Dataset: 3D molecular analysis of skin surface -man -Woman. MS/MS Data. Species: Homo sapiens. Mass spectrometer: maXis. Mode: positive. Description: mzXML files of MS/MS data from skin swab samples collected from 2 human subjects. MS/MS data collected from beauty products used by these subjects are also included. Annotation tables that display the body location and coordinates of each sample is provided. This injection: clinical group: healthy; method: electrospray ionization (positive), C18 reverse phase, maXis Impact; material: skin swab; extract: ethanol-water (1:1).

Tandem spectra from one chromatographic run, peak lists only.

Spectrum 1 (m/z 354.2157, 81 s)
m_z = [123.0909,181.0518,199.8457,235.1758,240.1460,310.2552,327.1942,335.9421]
rel_int = [0.200,0.720,0.740,1.000,0.620,0.320,0.840,0.740]

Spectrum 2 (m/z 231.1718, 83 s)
m_z = [85.0911,107.0055,118.0862,141.9524,143.9487,144.9557,155.1146,159.9630,167.0678,183.1061,184.1196,184.9609,185.1612,186.1130,187.9583,209.1283,211.1140,212.0075,213.0752,229.0157,229.1154,231.1694]
rel_int = [0.147,0.193,0.166,0.166,0.166,0.185,0.200,0.158,0.193,0.524,0.189,0.158,0.208,0.166,0.185,0.204,0.223,0.158,0.162,0.415,0.664,1.000]

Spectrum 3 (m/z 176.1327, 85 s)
m_z = [97.0596,99.0638,107.0055,114.0898,115.0825,119.0226,132.0333,136.0353,136.0678,138.1207,141.0906,157.0864,157.9807,158.0040,158.1196,159.0129,159.0797,159.1183,176.1341]
rel_int = [0.386,0.324,0.360,0.404,0.167,0.140,0.202,0.430,0.395,0.588,0.658,0.246,0.482,0.474,0.368,0.307,1.000,0.324,0.272]

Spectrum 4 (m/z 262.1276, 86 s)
m_z = [98.9846,123.0820,130.0875,133.0804,140.0005,177.1658,179.9715,187.9282,197.0755,199.1175,203.0486,206.0401,215.1252,216.0164,222.0424,245.0914]
rel_int = [0.385,0.542,0.427,0.490,0.333,0.760,0.438,0.552,0.365,0.323,0.375,0.250,0.531,0.219,0.458,1.000]

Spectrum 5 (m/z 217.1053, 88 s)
m_z = [110.9737,115.9787,139.0625,143.1189,153.0247,156.9941,157.0789,159.1057,168.9716,200.0116,217.1031]
rel_int = [0.229,0.305,0.203,0.432,0.415,0.203,0.305,0.458,0.280,0.288,1.000]

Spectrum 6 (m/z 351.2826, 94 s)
m_z = [166.1225,177.0069,228.1995,228.9638,247.9837,252.0273,262.0262,262.0616,267.1246,269.0177,288.9999,289.2707,314.1371,322.1673,328.8955,333.1391,333.2990,349.1909,349.2317,351.2784]
rel_int = [0.067,0.378,0.422,0.467,0.333,0.589,0.444,0.556,0.289,0.578,0.378,0.544,0.322,0.289,0.067,0.600,0.311,0.511,0.489,1.000]

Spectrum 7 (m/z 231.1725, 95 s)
m_z = [103.0773,115.9682,118.0888,132.1034,133.1035,139.9937,140.9891,143.9465,151.0765,154.9945,159.9657,163.0767,185.1641,185.9802,190.9581,208.9703,211.0526,213.1645,214.9621,229.0123,229.1086,229.1418]
rel_int = [0.774,0.726,0.790,1.000,0.726,0.984,0.710,0.710,0.806,0.726,0.710,0.774,0.677,0.613,0.855,0.710,0.710,0.790,0.694,0.871,0.726,0.661]

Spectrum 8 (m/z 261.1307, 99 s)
m_z = [127.0704,219.0191,242.1640,244.1190,261.1272]
rel_int = [0.381,0.305,0.352,0.333,1.000]

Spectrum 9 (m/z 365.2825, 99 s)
m_z = [146.9247,160.1291,183.0819,232.0700,244.9811,279.1022,289.1116,303.0342,305.2312,319.1374,321.1208,324.1629,361.2040,363.1659,363.2683]
rel_int = [0.089,0.750,0.785,0.732,0.268,0.500,0.125,0.732,0.678,0.732,0.589,0.661,1.000,0.375,0.500]

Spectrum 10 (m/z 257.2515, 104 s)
m_z = [123.1151,137.0399,137.8728,151.0934,153.0321,165.0494,183.9418,195.1191,197.0951,197.9230,211.0696,237.1145,239.1469,239.2245,241.0843]
rel_int = [0.547,0.526,0.063,0.411,0.284,0.421,0.411,0.474,0.347,0.537,0.337,0.916,1.000,0.526,0.411]

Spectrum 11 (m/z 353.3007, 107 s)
m_z = [80.0303,125.9356,133.0643,137.9524,259.0259,284.1855,285.2231,351.2711,353.3010]
rel_int = [0.181,0.277,0.479,0.372,0.319,0.596,0.053,1.000,0.298]

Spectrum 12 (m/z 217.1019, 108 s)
m_z = [107.0797,127.0481,131.0064,144.0791,145.0798,156.0606,164.0387,174.9900,175.0690,177.0151,183.0974,184.1041,217.1045]
rel_int = [0.192,0.368,0.416,0.920,0.408,0.432,0.328,1.000,0.280,0.312,0.312,0.296,0.576]

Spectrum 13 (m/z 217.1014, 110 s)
m_z = [144.0789,145.0805,167.1092,170.9775,181.8294,183.1387,184.1014,189.0378,215.0876,215.1197,217.1033]
rel_int = [0.357,0.254,0.286,0.286,0.294,0.079,0.206,0.405,0.317,0.381,1.000]

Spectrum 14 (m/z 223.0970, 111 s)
m_z = [78.1050,130.9938,141.9582,154.9934,159.9732,160.9968,161.9857,167.1091,168.0134,170.1094,170.9774,174.8084,176.0288,176.9992,182.9757,183.9583,187.1055,196.0880,197.0116,221.1214,223.0943]
rel_int = [0.159,0.138,0.086,0.185,0.190,0.194,0.194,0.155,0.203,0.233,0.151,0.203,0.168,0.177,0.233,0.172,0.267,0.211,0.134,0.095,1.000]

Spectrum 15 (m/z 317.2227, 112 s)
m_z = [102.1057,123.1153,152.1007,180.9904,183.1009,194.9999,199.0279,205.0531,210.0072,244.9876,257.2580,259.0294,299.1840,301.0458,303.3638,312.9499,315.2230,317.2205]
rel_int = [0.467,0.421,0.290,0.252,0.514,0.318,0.103,0.402,0.290,0.337,0.150,0.393,0.327,0.393,0.121,0.365,1.000,0.290]

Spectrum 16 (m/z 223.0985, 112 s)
m_z = [107.9443,128.0618,156.9468,160.9689,174.0776,182.9796,183.1035,190.9992,193.1118,205.0103]
rel_int = [0.696,0.732,0.732,1.000,0.946,0.678,0.857,0.464,0.375,0.768]

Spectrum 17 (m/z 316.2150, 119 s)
m_z = [102.0894,149.0603,149.9484,151.0960,159.0583,180.0625,183.0282,186.0208,195.0388,195.1138,216.1234,222.0368,223.0581,234.9929,241.0383,246.0541,255.1269,263.0809,273.1433,274.0650,287.7802,316.2123]
rel_int = [0.256,0.200,0.219,0.205,0.256,0.219,0.181,0.214,0.265,0.200,0.419,0.223,0.177,0.256,0.177,0.200,0.246,0.195,0.246,0.200,0.233,1.000]

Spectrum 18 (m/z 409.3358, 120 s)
m_z = [124.1066,146.0746,180.0838,213.0812,223.0135,275.2458,281.3479,293.1737,321.1175,333.1467,349.1204,369.2063,383.1828,406.8855]
rel_int = [0.800,0.600,0.800,0.600,0.672,0.927,0.236,0.545,0.618,0.854,0.818,0.655,0.800,1.000]

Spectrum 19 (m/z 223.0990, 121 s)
m_z = [141.9571,154.0605,168.9250,170.9799,175.0267,180.1237,180.2146,182.9769,183.0711,200.9641,221.0793,221.1774]
rel_int = [1.000,0.549,0.549,0.549,0.484,0.648,0.110,0.418,0.396,0.088,0.495,0.297]

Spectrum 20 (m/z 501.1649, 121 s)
m_z = [151.8503,155.0799,172.0772,175.9494,176.0233,185.1016,224.1024,230.7409,251.0835,255.8233,279.9307,323.2284,333.0519,341.2372,377.1176,405.0887,411.0870,414.0419,420.2242,435.2303,463.1282,501.1618]
rel_int = [0.099,0.364,0.347,0.083,0.174,0.479,0.380,0.306,0.298,0.273,0.380,0.380,0.231,0.405,0.322,0.231,0.496,0.339,0.273,0.339,0.405,1.000]

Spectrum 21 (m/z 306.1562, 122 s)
m_z = [132.0744,136.9351,138.0617,144.0944,148.0898,151.0788,203.0686,205.0102,212.0915,221.0738,222.0840,249.0442,260.0680,268.0100,268.0622,270.9634,271.7502,280.8671,287.1152,290.0700,304.0363,304.1820]
rel_int = [1.000,0.613,0.581,0.774,0.629,0.516,0.564,0.742,0.742,0.516,0.791,0.758,0.645,0.436,0.839,0.258,0.903,0.823,0.516,0.613,0.709,0.564]

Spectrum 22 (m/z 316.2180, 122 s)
m_z = [102.0895,103.0105,115.0846,128.0842,142.1208,164.0666,199.1766,216.1247,217.1030,221.1508,223.0965,227.0885,227.1725,235.8171,249.1133,279.1587,283.9842,299.0701]
rel_int = [0.265,0.418,0.378,0.469,0.255,0.174,0.337,1.000,0.235,0.459,0.439,0.643,0.408,0.520,0.265,0.316,0.092,0.286]

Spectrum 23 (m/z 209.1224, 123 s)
m_z = [109.0637,125.9847,149.0553,149.1014,163.0155,163.1476,166.0045,167.0344,170.9720,176.9460,178.1526,191.0789,207.0584,207.1013]
rel_int = [0.818,0.691,0.164,0.618,0.964,0.364,0.927,0.654,0.763,0.636,0.763,1.000,0.763,0.527]

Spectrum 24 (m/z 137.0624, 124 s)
m_z = [95.0525,106.8594,119.9777,121.0385,122.0311]
rel_int = [0.333,0.544,0.701,1.000,0.666]

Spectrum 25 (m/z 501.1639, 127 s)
m_z = [135.0853,140.0123,181.0812,193.1090,200.1355,212.0857,253.1090,269.9554,275.0475,285.1727,302.1169,332.9793,344.1144,402.0862,428.0113,461.0192,479.8687,482.7154,485.0707,498.7003,499.1315,499.2693]
rel_int = [0.794,0.508,0.826,0.699,0.921,0.667,0.540,0.730,0.381,0.540,0.476,0.603,1.000,0.556,0.588,0.556,0.508,0.683,0.556,1.000,0.413,0.714]

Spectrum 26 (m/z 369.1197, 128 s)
m_z = [110.0741,111.0220,113.1521,114.0898,123.0358,135.0437,137.0597,174.9478,184.0338,201.0855,298.1693,305.0853,316.1334,321.1138,321.2066,333.1429,342.7095,367.1326,367.1784]
rel_int = [0.871,1.000,0.759,0.815,0.648,0.963,0.871,0.093,0.704,0.537,0.630,0.871,1.000,0.389,0.482,1.000,0.333,0.500,0.667]

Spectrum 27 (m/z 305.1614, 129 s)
m_z = [109.1053,122.0359,123.0358,137.0585,138.0647,173.0027,204.0767,212.0888,217.1031,219.0929,228.1275,241.0882,244.9906,258.1607,259.0677,268.0656,273.1087,274.1045,282.7750,290.0431,302.2208,305.1571]
rel_int = [0.126,0.137,0.103,0.283,0.080,0.129,0.149,0.149,0.103,0.100,0.126,0.111,0.140,0.129,0.120,0.109,0.143,0.097,0.129,0.083,0.089,1.000]

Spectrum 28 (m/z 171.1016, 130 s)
m_z = [93.0320,111.0078,119.0552,142.9786,151.9902,154.0433,155.0305,169.0491,169.1425,171.0986]
rel_int = [0.154,0.115,0.179,0.113,0.091,0.132,0.129,0.154,0.036,1.000]

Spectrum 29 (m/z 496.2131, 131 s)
m_z = [125.9445,138.0295,153.0507,155.0651,156.0729,168.0055,170.0547,185.0798,198.0827,209.0898,234.0539,236.0616,271.0584,280.7304,281.1005,295.1492,299.1128,311.1250,317.1253,349.1275,418.2357,491.9854]
rel_int = [0.461,0.365,0.426,0.322,0.330,0.348,0.330,1.000,0.435,0.443,0.383,0.356,0.487,0.365,0.443,0.330,0.383,0.478,0.435,0.330,0.374,0.522]

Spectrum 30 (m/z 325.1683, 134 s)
m_z = [88.9111,121.0416,132.1018,132.9587,135.0737,177.1128,181.0436,185.0799,199.0023,220.8607,235.0139,240.0383,247.2477,259.8657,263.1193,266.1560,267.1602,268.1011,271.1271,279.0987,304.0743,323.1384]
rel_int = [0.617,0.330,0.372,0.490,0.255,0.447,0.458,0.627,0.415,0.511,1.000,0.404,0.490,0.511,0.330,0.490,0.308,0.383,0.276,0.468,0.479,0.308]

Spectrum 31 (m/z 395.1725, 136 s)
m_z = [120.0822,173.0522,185.0852,195.1051,207.1212,217.0412,247.1131,251.0486,253.0834,260.0292,278.0888,287.0643,287.2127,342.1713,352.1981,357.6985,363.2528,366.1146,377.1814,385.7029,393.1569,393.2240]
rel_int = [0.946,0.909,0.636,0.782,0.618,0.818,0.691,0.818,0.618,0.836,0.655,0.636,0.800,0.636,0.764,0.855,0.782,1.000,0.927,1.000,0.655,0.691]

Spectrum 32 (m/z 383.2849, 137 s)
m_z = [139.0485,152.8722,163.0485,163.1095,167.0601,176.1263,195.1108,201.1249,209.0764,216.9857,234.1632,243.0443,267.0530,267.1408,302.1445,309.0398,315.9846,316.1261,321.1243,324.1915,357.1080,364.3273]
rel_int = [0.692,0.631,0.615,0.662,0.646,0.831,0.615,0.938,0.600,0.646,0.646,0.615,0.677,0.662,0.646,0.754,0.600,0.738,0.738,0.692,1.000,0.769]

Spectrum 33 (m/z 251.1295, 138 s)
m_z = [107.1311,113.9877,132.8349,147.0358,183.9015,185.0773,188.0239,190.0432,192.8934,197.1120,198.7808,203.0573,204.0466,207.0613,208.9528,209.1111,213.0666,215.8996,221.0591,224.0578,225.0748,249.1385]
rel_int = [0.474,0.526,0.628,0.616,0.679,0.616,1.000,0.603,0.500,0.641,0.526,0.679,0.846,0.692,0.731,0.551,0.743,0.551,0.616,0.526,0.782,0.539]

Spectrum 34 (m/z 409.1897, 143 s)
m_z = [120.0824,130.0854,133.8300,149.0578,151.9828,184.0446,208.0448,217.1178,225.1584,254.2947,278.1656,294.1075,314.3173,360.1649,376.0906,381.8555,389.0565,389.3588,392.7118,397.6809,407.1384,409.1842]
rel_int = [0.169,0.153,0.184,0.173,0.169,0.220,0.204,0.227,0.177,0.196,0.188,0.227,0.169,0.169,0.247,0.267,0.157,0.165,0.208,0.208,0.188,1.000]

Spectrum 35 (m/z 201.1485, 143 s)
m_z = [97.0244,100.1285,121.0308,138.0273,155.0703,156.0680,158.9503,163.1046,166.0560,167.0473,181.0867,196.1660,199.0587,199.0871,199.1318]
rel_int = [1.000,0.490,0.714,1.000,0.816,1.000,0.939,0.306,0.816,0.796,0.755,0.449,0.612,0.674,0.612]

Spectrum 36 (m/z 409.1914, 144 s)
m_z = [99.0421,115.0846,127.0817,198.2368,211.2056,222.9064,225.1733,230.8680,233.1749,235.1270,236.1473,239.1570,257.2482,298.0936,316.0625,318.0612,354.7278,368.2370,375.0838,391.3325,397.3236,407.1837]
rel_int = [0.808,0.615,0.634,0.750,0.577,0.711,0.692,0.827,0.711,0.865,0.923,0.846,0.654,1.000,0.788,0.808,0.865,0.884,0.596,0.827,0.942,0.692]

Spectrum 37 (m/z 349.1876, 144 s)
m_z = [114.9480,154.0581,177.0202,185.0800,186.9447,190.0432,199.0727,211.0842,245.0653,246.0695,253.2040,258.1044,267.1572,275.1004,291.0879,293.1151,301.1146,305.8644,311.1339,313.2032,316.1368,329.1988]
rel_int = [0.763,0.780,0.661,0.644,0.678,1.000,0.661,1.000,0.661,0.966,0.661,0.542,0.678,0.695,0.661,0.576,0.932,0.780,0.610,0.881,0.881,0.576]

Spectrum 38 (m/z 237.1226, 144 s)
m_z = [95.0846,101.9689,115.0910,119.0813,125.0750,132.9818,144.9534,149.1841,177.0879,177.1977,180.0811,188.9829,189.0212,192.0071,193.0841,195.0220,204.0283,219.1753,220.1310,235.0934,237.1191]
rel_int = [0.235,0.288,0.247,0.247,0.235,0.306,0.177,0.259,1.000,0.088,0.335,0.229,0.124,0.235,0.165,0.106,0.112,0.200,0.171,0.282,0.400]

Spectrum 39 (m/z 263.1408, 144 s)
m_z = [103.0530,120.0780,150.9370,156.0232,179.1022,186.1185,205.0216,209.1283,218.1394,221.0325,228.0854,228.1064,242.0371,244.0383,245.1214,245.2149,246.1788,248.8276,257.0121,260.7842,261.1346,263.1369]
rel_int = [0.652,0.536,0.725,0.797,0.710,0.884,0.507,0.580,0.623,0.435,0.493,0.275,0.290,0.580,0.551,0.565,0.594,0.072,0.536,0.536,0.855,1.000]

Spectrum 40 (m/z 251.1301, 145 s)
m_z = [77.0654,87.9623,109.1011,116.1031,134.0741,152.0662,153.0938,161.0573,180.0726,188.0647,189.0951,191.0349,193.0845,197.1119,214.1165,221.0344,232.0851,241.0967]
rel_int = [0.413,0.576,1.000,0.489,0.337,0.533,0.304,0.391,0.717,0.511,0.304,0.380,0.315,0.609,0.402,0.467,0.598,0.500]

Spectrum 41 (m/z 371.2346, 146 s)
m_z = [110.0679,132.1021,133.0871,145.0613,150.0923,177.1025,179.0412,197.1373,209.1487,210.9572,225.0928,247.1015,253.1378,288.8379,313.0802,325.2176,326.1730,356.1652,361.7115,364.7800,369.1919,369.2255]
rel_int = [0.494,0.586,1.000,0.333,0.644,0.586,0.345,0.655,0.345,0.551,0.368,0.379,0.471,0.310,0.551,0.655,0.908,0.333,0.563,0.402,0.460,0.437]

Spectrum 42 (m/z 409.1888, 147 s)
m_z = [89.0577,124.0445,141.8696,142.1257,160.1293,161.0827,175.1085,209.0796,223.1027,228.0976,230.0827,278.1558,278.2019,279.0892,283.1166,290.0772,312.0282,341.0979,361.1213,391.0455,407.1707,407.2436]
rel_int = [0.607,0.771,0.689,1.000,0.754,0.771,0.590,0.492,0.557,0.623,0.623,0.656,0.721,0.656,0.902,0.705,0.590,0.754,0.705,0.623,0.689,0.820]

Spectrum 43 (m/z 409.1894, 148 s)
m_z = [120.0913,124.0357,126.0609,201.0604,208.0853,209.0740,213.8694,216.1105,225.1104,247.0668,247.1200,250.0730,278.1162,278.1394,321.0465,329.2138,354.7359,363.2084,365.6703,366.0510,367.1522,409.1842]
rel_int = [0.215,0.202,0.227,0.185,0.185,0.197,0.219,0.202,0.219,0.227,0.232,0.227,0.180,0.180,0.180,0.232,0.232,0.189,0.253,0.240,0.223,1.000]

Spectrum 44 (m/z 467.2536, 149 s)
m_z = [135.0833,163.0794,164.0746,195.1168,205.0476,209.0999,211.0903,225.1259,228.1068,228.9281,232.0674,279.1271,283.1470,285.1344,289.1494,293.1122,348.9461,355.1258,376.0679,420.0904,443.8806,465.2560]
rel_int = [0.716,0.662,0.581,0.608,0.635,0.608,0.608,0.581,0.500,0.527,0.595,0.703,1.000,0.527,0.554,0.608,0.622,0.622,0.730,0.541,0.527,0.514]

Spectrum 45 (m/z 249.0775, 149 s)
m_z = [120.0782,128.0597,135.0971,163.0082,170.0524,183.0795,186.8417,197.0201,205.0932,213.0844,213.1134,227.0440]
rel_int = [0.769,0.662,0.631,0.692,0.323,0.738,0.277,0.569,1.000,0.615,0.615,0.092]

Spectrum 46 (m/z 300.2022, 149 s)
m_z = [115.0379,143.0907,157.0069,179.9532,181.0414,193.1358,202.1115,203.1030,210.0276,211.0383,218.1427,220.0959,222.1230,225.1229,230.1281,241.1096,247.1325,250.1523,265.1349,270.1358,280.1677,292.1861]
rel_int = [0.882,0.779,0.779,0.618,0.735,1.000,0.765,0.632,0.882,0.735,0.676,0.735,0.691,0.824,0.735,0.662,0.721,0.986,0.603,0.603,0.750,0.882]

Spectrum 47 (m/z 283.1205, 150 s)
m_z = [103.0752,108.0456,109.9384,133.0828,135.1154,142.0852,147.0382,151.0715,158.9678,165.0521,203.1112,213.0404,223.0870,224.9702,247.1336,265.1216,265.1766,273.1760,276.1246,281.1009,281.1327,283.1166]
rel_int = [0.393,0.379,0.350,0.343,0.329,0.357,0.336,0.386,0.343,0.364,0.386,0.329,0.321,0.321,0.336,0.436,0.307,0.379,0.343,0.386,0.950,1.000]

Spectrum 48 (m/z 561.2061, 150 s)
m_z = [131.0450,181.0438,195.0637,225.1524,232.1459,254.1042,277.0016,283.1499,318.1003,327.1187,352.0641,387.2062,398.1214,439.2495,471.1547,479.0975,491.1605,503.3109,531.1990,531.7863,554.4807,559.2648]
rel_int = [0.643,0.657,0.600,0.843,0.614,0.514,0.514,0.643,0.572,0.643,0.528,0.514,0.743,0.700,0.514,0.514,0.514,0.514,0.757,0.528,1.000,0.829]

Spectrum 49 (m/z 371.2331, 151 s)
m_z = [131.0518,152.0711,159.0882,177.1097,181.0518,187.0590,221.1377,227.1875,231.0615,235.1269,239.1478,265.1652,265.2220,283.1799,295.1834,327.1942,337.1687,352.1387,352.9570,355.1552,369.1781,371.2286]
rel_int = [0.235,0.316,0.204,0.510,0.260,0.224,0.373,0.281,0.209,0.260,0.245,0.388,0.199,0.204,0.204,0.189,0.194,0.250,0.373,0.219,0.367,1.000]

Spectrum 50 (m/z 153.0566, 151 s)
m_z = [99.0500,110.0323,110.0490,113.9643,116.9280,120.0257,125.0559,125.0928,153.0543]
rel_int = [0.374,0.259,0.299,0.211,0.150,0.292,0.265,0.326,1.000]

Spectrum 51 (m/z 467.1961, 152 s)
m_z = [127.0953,141.0908,169.0650,181.0467,190.0215,210.0823,225.0780,225.1049,247.1293,261.1254,268.9888,283.1541,287.1494,331.6665,347.0266,365.7044,379.0919,395.7667,407.9262,453.1656,465.5305,467.1894]
rel_int = [0.097,0.121,0.121,0.092,0.094,0.109,0.092,0.111,0.099,0.101,0.094,0.101,0.142,0.114,0.121,0.106,0.101,0.121,0.109,0.111,0.118,1.000]

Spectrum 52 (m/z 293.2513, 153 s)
m_z = [80.9696,142.1186,160.0967,160.1335,161.0701,161.1358,163.1327,181.1672,182.9799,184.0610,198.0662,214.0208,215.0848,217.1151,226.8730,253.0556,258.0760,262.1072,273.2455,281.1045,291.0849,291.1630]
rel_int = [0.127,0.127,0.115,1.000,0.143,0.245,0.121,0.118,0.149,0.143,0.165,0.134,0.130,0.124,0.112,0.130,0.121,0.158,0.137,0.186,0.112,0.161]

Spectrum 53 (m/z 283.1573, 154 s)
m_z = [117.0939,126.1301,147.0094,149.1235,177.0495,194.0617,199.1122,221.0268,226.0613,229.0363,232.9290,238.0475,241.1094,242.0845,243.0748,243.2215,244.9939,251.0883,265.1365,265.2222,281.0977,281.1369]
rel_int = [0.307,0.264,0.250,0.321,0.250,0.429,0.250,0.386,0.357,0.307,0.336,0.321,0.279,0.379,0.379,0.264,0.250,0.272,0.714,0.343,0.307,1.000]

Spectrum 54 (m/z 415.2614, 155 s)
m_z = [107.0488,115.0526,116.0753,133.0840,178.1208,185.1234,191.0569,203.0375,221.1452,231.1705,265.1650,275.0377,282.3100,283.1448,296.0116,327.1979,337.1579,347.2301,362.1731,371.2548,396.1662,413.2623]
rel_int = [0.787,0.853,1.000,0.738,0.804,0.689,0.722,0.722,0.885,0.836,0.722,0.689,0.738,0.705,0.820,0.820,0.820,0.754,1.000,0.804,0.738,0.787]

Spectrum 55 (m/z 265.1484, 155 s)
m_z = [111.0786,111.1185,131.0040,147.0817,159.1310,171.0971,174.0960,177.1236,181.1188,182.1273,187.0673,189.0872,191.1780,194.0893,213.1131,217.1236,219.0133,242.2416,243.0693,245.1152,249.1008,263.1260]
rel_int = [0.700,0.920,0.660,0.640,0.640,0.660,0.740,0.760,0.660,0.780,0.720,0.720,0.820,0.660,0.800,0.820,1.000,0.460,0.880,0.680,0.800,0.600]

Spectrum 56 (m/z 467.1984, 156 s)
m_z = [92.0594,107.0467,120.0824,190.0487,195.0637,208.0724,211.0582,222.0545,250.0661,254.1487,283.1599,283.2068,305.0749,356.7924,358.9120,420.1265,446.1890,449.2884,456.3012,464.1955,464.4829,465.2184]
rel_int = [0.525,0.513,0.500,0.563,0.612,0.600,0.525,0.538,0.450,0.638,0.438,0.438,0.400,0.450,0.450,0.413,0.550,0.438,0.612,0.700,0.500,1.000]

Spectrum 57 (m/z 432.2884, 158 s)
m_z = [133.0852,177.1105,199.1009,213.1306,221.1353,222.1440,250.0819,254.1044,265.1606,309.1822,325.1385,327.1996,359.8062,372.2257,373.0940,375.0609,397.2337,415.2530,415.4245,416.2575,418.2596,424.6627]
rel_int = [0.163,0.073,0.025,0.027,0.037,0.023,0.025,0.028,0.031,0.046,0.024,0.028,0.028,0.034,0.031,0.024,0.023,1.000,0.032,0.165,0.032,0.025]

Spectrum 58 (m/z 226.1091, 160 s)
m_z = [89.9445,93.0646,105.0710,107.0797,112.0393,113.0146,119.0857,121.1009,133.0964,141.9549,165.0845,173.1258,180.0601,185.9774,191.1396,195.0388,200.1328,205.0332,207.1388,208.0736,208.1396,209.1631]
rel_int = [0.766,0.633,0.700,0.800,0.716,0.650,0.783,0.783,0.750,0.783,0.750,0.850,0.733,0.550,0.550,0.467,1.000,0.850,0.517,0.417,0.666,0.617]

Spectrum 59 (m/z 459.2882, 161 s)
m_z = [84.9572,116.0688,133.0846,139.0204,151.0079,154.0162,177.1129,181.0706,221.1349,265.1597,266.1595,271.1438,284.0615,305.0992,357.8834,385.1916,439.0169,439.0711,450.1663,451.1844,454.5005,459.2819]
rel_int = [0.220,0.188,0.428,0.192,0.188,0.204,0.184,0.240,0.340,0.192,0.188,0.296,0.196,0.196,0.220,0.208,0.280,0.188,0.180,0.176,0.176,1.000]

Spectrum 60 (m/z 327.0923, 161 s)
m_z = [110.9779,115.0398,120.0824,123.0442,125.0951,125.9490,133.0838,163.0387,165.0675,175.0374,194.0422,206.0488,221.1390,233.0747,265.1475,266.0459,267.2906,270.1158,279.0716,280.1040,291.1864,308.2044]
rel_int = [0.378,0.401,0.362,0.401,0.417,0.394,0.354,0.346,0.417,1.000,0.338,0.457,0.519,0.457,0.362,0.370,0.394,0.386,0.354,0.409,0.346,0.394]

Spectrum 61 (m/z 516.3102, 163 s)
m_z = [81.9916,128.0707,133.0852,169.1320,173.8229,181.0544,192.0953,199.0895,223.0906,225.0299,253.1311,282.1360,283.1497,306.0627,307.1011,309.1273,323.1675,397.2560,499.2729,500.2723,506.4812,512.6043]
rel_int = [0.407,0.458,0.424,0.500,0.449,0.432,0.415,0.390,0.381,0.424,0.373,0.390,0.390,0.373,0.415,0.458,0.373,0.398,1.000,0.831,0.458,0.458]

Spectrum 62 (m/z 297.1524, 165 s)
m_z = [89.9010,128.0594,131.0498,145.0947,151.0005,156.0902,161.0926,165.0622,176.0840,179.8220,185.0989,211.0732,235.0811,239.0803,241.0874,253.0962,255.0312,257.0917,258.0797,271.0912,279.1323,280.1435]
rel_int = [0.430,0.816,0.430,0.404,0.412,0.438,0.404,0.395,0.412,0.404,0.544,1.000,0.465,0.474,0.438,0.588,0.421,0.544,0.869,0.395,0.640,0.447]

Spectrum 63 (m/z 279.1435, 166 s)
m_z = [106.0319,140.1442,148.9848,157.1587,172.9711,181.1615,186.1211,195.1025,197.0973,202.0092,211.0786,214.2358,217.1046,219.1457,221.0760,223.0816,225.0865,226.0969,237.0960,238.0287,263.1226,267.0855]
rel_int = [0.730,0.857,0.714,0.794,0.730,0.746,0.587,0.888,0.857,0.650,0.777,0.650,0.587,0.905,0.873,0.698,0.698,0.762,1.000,0.809,0.683,0.730]
